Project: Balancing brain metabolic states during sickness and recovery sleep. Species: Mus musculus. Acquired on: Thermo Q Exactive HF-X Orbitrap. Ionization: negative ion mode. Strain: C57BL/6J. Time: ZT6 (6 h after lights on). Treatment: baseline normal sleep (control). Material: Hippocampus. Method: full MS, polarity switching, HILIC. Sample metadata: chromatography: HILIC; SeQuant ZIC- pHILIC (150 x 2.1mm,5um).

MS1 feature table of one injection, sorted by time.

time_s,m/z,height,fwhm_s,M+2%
447,174.041,8.0e5,19,-
447,94.990,6.9e5,18,-
449,115.076,4.3e6,5,-
449,93.034,3.7e6,5,-
449,94.990,6.7e5,7,-
450,174.957,2.1e6,27,-
452,197.022,1.2e6,9,-
452,166.994,1.2e6,19,-
452,172.958,1.1e6,18,-
452,156.946,5.7e5,21,-
452,116.928,5.1e5,66,-
454,167.021,2.3e6,10,-
455,115.076,4.5e6,17,-
455,89.024,1.4e6,37,-
455,185.012,8.1e5,10,-
456,73.029,1.8e6,8,-
456,282.084,8.5e5,9,-
456,361.007,5.5e5,12,-
457,147.030,4.6e6,12,-
457,91.022,4.5e6,14,-
457,179.056,4.5e5,15,-
458,121.029,3.8e6,12,-
458,219.175,2.8e6,10,-
458,222.098,2.4e6,6,-
458,174.957,2.2e6,8,-
458,107.036,7.4e5,5,-
458,156.946,6.6e5,7,-
458,71.014,5.9e5,37,-
458,132.057,3.2e5,6,-
459,180.067,3.6e6,5,-
459,190.094,3.4e6,3,-
459,182.073,2.6e6,3,-
459,145.014,8.1e5,20,-
459,93.001,6.7e5,15,-
460,101.024,1.6e6,59,-
461,143.108,2.9e6,9,-
461,129.092,2.3e6,11,-
463,222.098,2.9e6,7,-
463,173.009,1.3e6,30,-
463,351.199,1.0e6,8,-
463,341.172,7.6e5,8,-
463,343.178,5.7e5,8,-
463,160.098,3.9e5,12,-
463,437.070,3.2e5,9,-
464,138.020,3.6e6,9,-
464,111.009,1.8e6,18,-
464,159.077,1.3e6,9,-
464,142.998,1.2e6,9,-
464,189.090,6.9e5,9,-
464,391.154,6.2e5,11,38
464,254.015,5.1e5,41,-
464,78.959,4.9e5,4,-
464,393.161,4.6e5,11,32
464,273.120,3.6e5,11,-
465,401.181,8.4e5,10,16
465,191.067,3.5e5,11,-
466,96.970,2.0e6,44,-
466,226.996,1.4e6,5,-
466,107.036,9.7e5,8,-
466,115.040,8.7e5,24,-
466,195.051,5.4e5,5,-
466,228.993,5.0e5,5,-
466,106.041,4.9e5,5,-
467,101.061,3.9e6,7,-
467,173.009,1.2e6,12,-
467,95.980,9.6e5,8,-
467,78.959,4.7e5,6,-
468,73.029,1.9e6,29,-
469,91.022,4.5e6,29,-
469,129.092,2.3e6,15,-
469,190.036,6.1e5,49,-
472,111.009,2.2e6,8,-
472,142.998,8.1e5,28,-
473,195.051,2.2e6,10,-
473,157.037,8.7e5,6,-
473,76.970,7.9e5,25,-
473,105.056,5.2e5,33,-
476,174.957,2.9e6,20,-
476,192.023,7.3e5,122,-
476,78.959,4.7e5,16,-
477,111.009,2.2e6,9,-
477,156.946,9.2e5,18,-
478,181.072,3.7e6,8,-
478,234.923,6.1e5,42,-
478,94.990,5.1e5,12,-
480,173.009,9.9e5,10,-
481,173.093,1.1e6,9,-
483,84.009,1.2e6,19,-
483,85.029,1.2e6,35,-
484,175.025,3.7e6,8,-
484,99.009,8.4e5,46,-
484,348.087,3.0e5,11,-
485,156.946,1.0e6,10,-
485,500.126,7.9e5,10,-
485,617.205,5.4e5,8,-
485,320.092,3.8e5,10,-
485,519.186,3.7e5,11,-
486,165.040,2.8e6,16,-
486,170.046,3.8e5,11,-
486,518.136,3.4e5,10,-
487,290.088,1.2e6,10,-
487,401.057,1.1e6,28,-
489,121.029,3.9e6,36,-
489,143.108,3.0e6,8,-
489,209.030,2.4e6,63,2
489,111.009,2.4e6,8,-
489,171.139,1.4e6,67,-
489,383.047,1.3e6,34,-
489,84.009,1.3e6,9,-
489,173.009,1.1e6,11,-
489,176.028,9.6e5,5,-
489,145.014,8.4e5,7,-
489,333.050,4.1e5,11,-
490,89.024,1.4e6,17,-
490,105.936,3.9e5,62,-
491,85.029,1.1e6,8,-
491,115.004,7.1e5,6,-
492,138.020,3.6e6,10,-
492,111.009,2.5e6,16,-
492,99.009,8.8e5,24,-
493,190.036,8.8e5,28,-
493,71.014,5.1e5,8,-
493,83.014,4.5e5,52,-
494,101.061,4.1e6,6,-
494,157.123,4.0e6,36,-
495,128.035,3.3e6,48,-
495,175.043,9.2e5,5,-
495,112.988,8.5e5,46,-
495,356.976,5.1e5,13,-
496,93.034,3.8e6,47,-
496,129.092,2.3e6,10,-
496,94.990,4.7e5,21,-
496,102.020,3.3e5,46,-
498,156.946,1.3e6,17,-
498,365.036,8.1e5,15,-
499,165.040,1.8e6,13,-
499,175.018,9.1e5,15,-
499,172.901,7.7e5,12,-
499,386.113,6.6e5,10,-
499,372.031,4.9e5,8,-
499,389.013,3.7e5,8,-
500,138.020,3.8e6,10,-
500,174.957,3.5e6,10,-
500,373.039,2.2e6,8,49
500,175.020,2.1e6,6,-
500,393.048,8.8e5,10,-
500,348.933,8.7e5,9,-
500,350.931,8.7e5,9,-
500,174.899,6.4e5,17,-
500,175.015,5.7e5,9,-
500,234.991,4.6e5,9,-
500,217.003,3.0e5,12,-
500,393.013,3.0e5,8,-
501,157.123,4.0e6,10,-
501,121.029,3.9e6,7,-
501,253.002,1.5e6,10,-
501,71.014,7.2e5,10,-
501,306.076,5.5e5,48,-
501,423.095,5.4e5,9,-
501,257.007,5.3e5,11,-
501,437.020,4.8e5,10,-
501,201.021,4.6e5,11,-
501,421.080,4.4e5,10,-
501,263.071,4.3e5,9,-
501,86.001,3.2e5,10,-
501,572.080,3.1e5,8,-
502,115.076,4.5e6,15,-
502,350.049,1.3e6,10,-
502,322.021,9.3e5,6,-
502,321.013,4.8e5,4,-
503,118.051,4.5e6,7,-
503,219.175,3.3e6,62,-
503,358.046,2.3e6,13,53
503,335.095,1.6e6,7,13
503,89.024,1.4e6,11,-
503,115.040,9.1e5,141,-
503,113.024,7.1e5,16,-
503,278.998,4.7e5,18,-
503,299.971,3.2e5,7,-
503,174.352,3.1e5,13,-
504,271.004,2.1e6,7,-
504,175.045,1.7e6,6,-
504,79.957,1.5e6,4,-
504,123.061,1.4e6,9,-
504,301.043,6.0e5,13,-
504,175.038,4.6e5,11,-
504,175.701,3.2e5,13,-
505,175.007,1.6e6,12,-
505,135.030,1.5e6,13,-
505,145.051,1.3e6,4,-
505,109.041,1.2e6,6,-
505,106.041,1.2e6,4,-
505,159.067,9.3e5,6,-
505,171.067,7.8e5,4,-
505,71.014,7.1e5,4,-
505,98.967,7.0e5,3,-
505,157.051,6.4e5,8,-
505,163.062,5.5e5,3,-
507,87.045,3.2e6,47,-
507,129.092,2.8e6,15,-
507,124.018,2.1e6,3,-
507,299.054,5.7e5,10,-
508,123.996,2.9e6,4,-
508,126.011,2.7e6,4,-
508,171.006,2.3e6,4,-
509,157.123,4.3e6,10,-
509,123.996,3.5e6,6,-
509,124.030,4.8e5,11,-
509,80.965,4.8e5,19,-
509,302.035,4.1e5,13,-
509,86.975,3.6e5,8,-
510,138.019,3.6e6,16,-
510,124.019,3.3e6,9,-
510,363.074,3.5e5,7,-
511,93.034,3.5e6,8,-
511,124.004,3.4e6,9,-
511,78.959,1.5e6,6,-
511,123.998,1.4e6,9,-
511,624.066,1.2e6,13,26
511,125.991,3.8e5,13,-
511,248.989,3.2e5,10,-
512,499.051,3.2e6,13,19
512,749.081,8.1e5,12,-
512,874.097,7.0e5,10,-
513,124.410,7.2e5,10,-
513,123.606,6.9e5,11,-
513,81.953,6.8e5,9,-
513,106.981,6.6e5,11,-
513,374.036,3.2e5,9,-
513,167.997,3.2e5,9,-
513,135.045,3.2e5,94,-
514,115.076,4.4e6,3,-
514,101.061,4.2e6,8,-
514,226.048,3.1e6,7,-
514,111.947,1.7e6,12,-
514,76.970,7.2e5,58,-
514,631.140,6.4e5,10,-
514,250.021,5.4e5,10,-
514,125.992,3.2e5,6,-
515,125.004,3.1e6,11,-
515,88.040,1.8e6,3,-
515,506.125,1.0e6,9,-
515,230.020,5.0e5,8,-
515,167.011,5.0e5,7,-
517,166.994,1.2e6,108,-
517,181.027,1.0e6,10,-
517,125.001,9.6e5,10,-
517,152.996,9.4e5,11,-
517,242.080,7.6e5,11,-
517,316.034,4.7e5,11,-
517,756.155,4.3e5,7,-
518,87.045,3.3e6,7,-
518,143.108,3.2e6,35,-
518,171.139,1.5e6,84,-
518,254.034,4.1e5,11,-
519,157.123,4.2e6,16,-
519,93.034,3.8e6,4,-
519,304.071,1.0e6,13,-
519,151.040,7.6e5,82,-
520,79.957,3.9e6,6,-
520,111.009,8.8e5,27,-
521,471.070,4.0e6,6,3
521,387.165,3.0e6,7,-
521,195.051,1.7e6,12,-
521,179.056,6.0e5,29,-
521,88.033,6.0e5,6,-
521,88.038,3.7e5,4,-
522,101.061,4.1e6,25,-
522,93.034,4.0e6,8,-
522,128.035,3.3e6,4,-
522,125.011,1.9e6,4,-
522,202.072,7.8e5,9,-
522,386.146,3.3e5,7,-
523,346.106,1.5e6,8,-
523,130.058,1.2e6,9,-
523,125.018,6.5e5,9,-
523,130.066,5.3e5,7,-
524,92.047,8.8e5,10,-
524,310.125,7.9e5,8,-
524,346.072,7.6e5,11,-
524,346.036,6.2e5,7,-
526,87.045,3.2e6,7,-
526,392.201,2.3e6,7,-
526,341.150,5.6e5,9,-
526,739.265,5.0e5,8,-
526,283.114,5.0e5,11,-
526,99.009,4.2e5,18,-
527,693.120,4.1e6,9,5
527,86.515,2.8e6,9,-
527,86.516,2.3e6,9,-
527,131.059,1.9e6,9,-
527,477.125,1.5e6,8,-
527,608.195,1.4e6,8,-
527,96.020,8.0e5,9,-
527,654.340,4.1e5,8,-
527,347.938,3.3e5,8,-
527,86.766,3.1e5,9,-
527,134.046,3.0e5,12,-
528,101.061,4.3e6,11,-
528,344.188,3.7e5,8,-
529,121.029,4.2e6,26,-
529,346.110,1.4e6,9,-
529,152.534,1.2e6,3,-
529,145.061,5.7e5,4,-
530,424.033,4.9e5,10,-
530,253.130,4.6e5,10,-
530,458.048,3.9e5,7,-
530,499.107,3.0e5,6,-
531,93.034,3.7e6,9,-
531,272.089,2.5e6,3,-
531,153.036,6.5e5,4,-
532,124.007,4.4e6,10,-
532,147.030,3.8e6,12,-
532,78.959,3.8e6,8,-
532,793.172,3.3e5,6,-
532,126.031,3.0e5,77,-
533,653.140,3.3e6,7,-
533,129.092,2.5e6,13,-
533,76.520,2.1e6,4,-
533,302.099,3.8e5,9,-
534,138.019,3.6e6,12,-
534,219.175,3.2e6,15,-
534,306.085,1.2e6,13,-
534,431.091,8.9e5,11,-
534,418.069,7.3e5,7,-
534,108.012,3.6e5,9,-
534,76.771,3.0e5,6,-
536,157.123,4.0e6,3,-
536,73.029,1.9e6,37,-
536,188.056,6.6e5,4,-
536,129.541,5.9e5,9,-
536,153.033,4.0e5,9,-
537,76.520,3.1e6,9,-
537,307.074,2.9e6,10,-
537,76.521,2.5e6,8,-
537,153.532,1.5e6,9,-
537,228.099,1.3e6,8,-
537,388.058,8.0e5,9,-
537,160.007,7.0e5,10,-
537,177.034,5.3e5,8,-
537,260.089,4.0e5,9,-
537,153.067,3.5e5,9,-
537,304.523,3.0e5,7,-
538,93.034,4.1e6,27,-
538,613.161,3.7e6,8,8
538,80.975,3.3e6,9,-
538,288.066,1.8e6,9,-
538,254.078,1.7e6,9,-
538,210.088,1.1e6,8,-
538,218.067,8.2e5,9,-
538,143.046,7.8e5,11,-
538,969.186,5.6e5,8,-
538,174.899,4.8e5,29,-
538,76.771,3.9e5,8,-
538,197.057,3.4e5,10,-
538,242.078,3.2e5,13,-
539,227.044,5.8e5,7,-
539,135.541,5.7e5,10,-
539,121.041,5.5e5,13,-
539,99.045,4.2e5,17,-
539,74.025,3.2e5,8,-
540,291.131,1.0e6,7,-
540,635.143,5.4e5,11,-
540,107.025,4.6e5,7,-
540,167.044,4.0e5,7,-
541,143.108,3.4e6,21,-
541,101.072,8.6e5,9,-
541,125.035,6.2e5,10,-
541,410.050,4.2e5,9,-
541,292.115,3.0e5,6,-
542,146.059,2.9e6,6,-
542,482.040,4.3e5,16,-
542,145.030,3.3e5,8,-
542,314.097,3.1e5,7,-
542,145.068,3.1e5,9,-
543,129.039,2.9e6,6,-
543,328.058,1.9e6,12,-
543,131.046,1.9e6,10,-
543,145.048,1.2e6,9,-
543,144.067,7.6e5,9,-
543,128.023,4.9e5,13,-
543,487.178,4.1e5,7,-
543,170.046,3.2e5,8,-
543,344.032,3.2e5,13,-
544,231.062,9.6e5,9,-
544,263.009,7.4e5,9,-
544,131.001,4.1e5,10,-
544,143.071,3.9e5,85,-
544,107.066,3.5e5,10,-
544,113.036,3.1e5,10,-
546,138.020,3.6e6,10,-
546,250.019,7.2e5,8,-
546,100.040,4.3e5,12,-
546,331.055,4.1e5,7,-
546,172.042,3.0e5,7,-
547,87.045,3.2e6,14,-
547,147.043,3.1e6,10,-
547,315.081,3.0e6,8,-
547,488.162,2.7e6,8,-
547,129.092,2.6e6,9,-
